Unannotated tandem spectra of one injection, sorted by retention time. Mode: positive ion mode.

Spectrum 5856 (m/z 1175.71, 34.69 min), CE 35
strong (>30%): 777.38 786.29 1010.80 1091.81 1116.52 1133.53 1159.34
medium (5-30%): 405.33 836.12 932.84 942.83 1035.70 1055.70 1145.14

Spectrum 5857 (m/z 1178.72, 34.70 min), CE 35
strong (>30%): 523.54 647.30 649.84 722.82 757.56 770.36 921.47 984.17 1047.61 1093.59 1133.33 1134.49 1142.08 1160.13

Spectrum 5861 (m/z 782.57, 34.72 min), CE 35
strong (>30%): 502.37 641.43 722.47 723.41
medium (5-30%): 423.41 500.82 520.63 598.71 599.57 693.61 718.97 721.87 764.01 764.81

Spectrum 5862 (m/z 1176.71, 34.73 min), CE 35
strong (>30%): 800.05 963.22 1008.73 1043.72 1133.62 1134.73
medium (5-30%): 704.19 786.29 1047.22 1048.19 1093.48 1132.06 1160.13 1161.14

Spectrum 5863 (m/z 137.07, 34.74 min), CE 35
strong (>30%): 89.99
medium (5-30%): 95.00 120.02
weak (<5%): 81.06 90.99 118.89

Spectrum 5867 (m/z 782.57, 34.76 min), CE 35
strong (>30%): 722.36 723.49 764.36
medium (5-30%): 457.34 520.57 576.47 598.68 599.46 616.57 641.87 695.49 714.44 720.87 759.72

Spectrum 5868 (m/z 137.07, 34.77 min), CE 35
strong (>30%): 89.94
medium (5-30%): 94.97 120.08
weak (<5%): 81.07 91.06 118.92

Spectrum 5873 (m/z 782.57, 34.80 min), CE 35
strong (>30%): 520.37 722.51 723.56 764.48
medium (5-30%): 426.27 502.57 529.82 581.92 587.57 598.61 599.69 721.67 728.85 746.22

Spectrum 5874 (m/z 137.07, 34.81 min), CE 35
strong (>30%): 89.97
medium (5-30%): 95.05 120.05
weak (<5%): 109.02 118.95

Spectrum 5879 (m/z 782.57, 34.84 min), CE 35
strong (>30%): 502.47 599.42 722.57 723.47
medium (5-30%): 483.23 520.48 598.56 604.70 696.76 719.65 721.87 741.00 746.09 747.30

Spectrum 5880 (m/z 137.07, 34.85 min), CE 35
strong (>30%): 89.98
medium (5-30%): 95.09 119.95
weak (<5%): 81.09 91.01 118.86

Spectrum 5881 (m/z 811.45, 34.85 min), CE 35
strong (>30%): 437.26 455.29 613.40
medium (5-30%): 391.44 409.36 425.47 567.35 585.25 595.28 629.97 631.22 793.39
weak (<5%): 649.12 775.26

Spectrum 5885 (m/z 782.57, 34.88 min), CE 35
strong (>30%): 722.35 723.42 764.32
medium (5-30%): 297.42 452.66 502.17 502.77 597.73 598.57 599.44 736.88 746.72 747.36 760.74

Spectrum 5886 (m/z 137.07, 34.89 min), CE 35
strong (>30%): 89.98
medium (5-30%): 95.08 119.95
weak (<5%): 81.09 90.98 118.96

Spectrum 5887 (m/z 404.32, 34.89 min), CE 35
strong (>30%): 341.20
medium (5-30%): 323.29 359.14
weak (<5%): 358.10 386.06

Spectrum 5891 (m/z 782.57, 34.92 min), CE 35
strong (>30%): 393.31 457.19 502.44 599.33 700.69 718.84 722.30 723.64 729.22 746.68 747.29
medium (5-30%): 439.35 526.51 723.03

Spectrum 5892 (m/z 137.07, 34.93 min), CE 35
strong (>30%): 89.98
medium (5-30%): 94.91 120.03
weak (<5%): 81.06 91.05 118.93

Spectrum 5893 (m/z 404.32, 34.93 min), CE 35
strong (>30%): 341.21
medium (5-30%): 358.53 359.24 386.26
weak (<5%): 323.27

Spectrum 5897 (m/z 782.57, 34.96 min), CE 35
strong (>30%): 457.26 747.25
medium (5-30%): 438.81 439.45 503.12 598.61 701.12 718.97 722.46 723.47 746.59
weak (<5%): 502.32 629.36 764.45

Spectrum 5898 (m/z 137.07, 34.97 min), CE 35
strong (>30%): 89.96
medium (5-30%): 95.05 120.08
weak (<5%): 81.03 118.99

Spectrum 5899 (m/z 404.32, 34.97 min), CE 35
strong (>30%): 341.30
medium (5-30%): 323.27 358.61 359.27 386.13

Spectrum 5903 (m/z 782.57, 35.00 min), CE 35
strong (>30%): 457.26 747.11
medium (5-30%): 439.30 502.84 701.24 718.87 722.43 723.55
weak (<5%): 700.33

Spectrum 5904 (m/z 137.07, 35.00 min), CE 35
strong (>30%): 90.00
medium (5-30%): 94.97 119.96
weak (<5%): 81.13 109.05 118.89

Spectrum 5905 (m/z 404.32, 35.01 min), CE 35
strong (>30%): 341.24
medium (5-30%): 323.38 359.14 386.39

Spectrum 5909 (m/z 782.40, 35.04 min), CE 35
strong (>30%): 457.29 722.33 747.28
medium (5-30%): 439.26 485.26 502.76 598.46 650.41 683.10 700.96 718.94 721.02 723.42 746.59

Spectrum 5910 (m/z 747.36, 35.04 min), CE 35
strong (>30%): 393.39 421.40 439.25 467.41 655.45 701.17
medium (5-30%): 355.29 375.42 395.49 403.23 449.24 683.38 728.38 729.31

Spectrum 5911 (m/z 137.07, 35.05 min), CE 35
strong (>30%): 89.99
medium (5-30%): 95.04 119.90
weak (<5%): 81.01 91.10 118.91

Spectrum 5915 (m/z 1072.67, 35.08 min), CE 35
strong (>30%): 1029.75 1030.47
medium (5-30%): 421.60 616.15 738.59 792.41 836.65 905.86 907.73 927.93 996.51 1008.09 1027.24 1056.76

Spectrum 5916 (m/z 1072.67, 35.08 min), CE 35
strong (>30%): 1029.30
medium (5-30%): 373.25 475.11 600.36 603.21 720.40 825.64 927.02 928.01 937.31 987.73 1030.02 1055.44
weak (<5%): 737.52

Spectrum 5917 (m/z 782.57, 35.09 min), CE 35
strong (>30%): 457.32 747.14
medium (5-30%): 421.29 439.34 456.64 485.08 502.50 650.88 701.03 719.12 722.44 723.52 729.11
weak (<5%): 737.29

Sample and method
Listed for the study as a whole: Medicago truncatula, blank sample
MS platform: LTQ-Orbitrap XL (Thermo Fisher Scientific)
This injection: cultivar: Jemalong A17; organism: Medicago truncatula; tissue: shoot; treatment: 13C-labeled
Dataset: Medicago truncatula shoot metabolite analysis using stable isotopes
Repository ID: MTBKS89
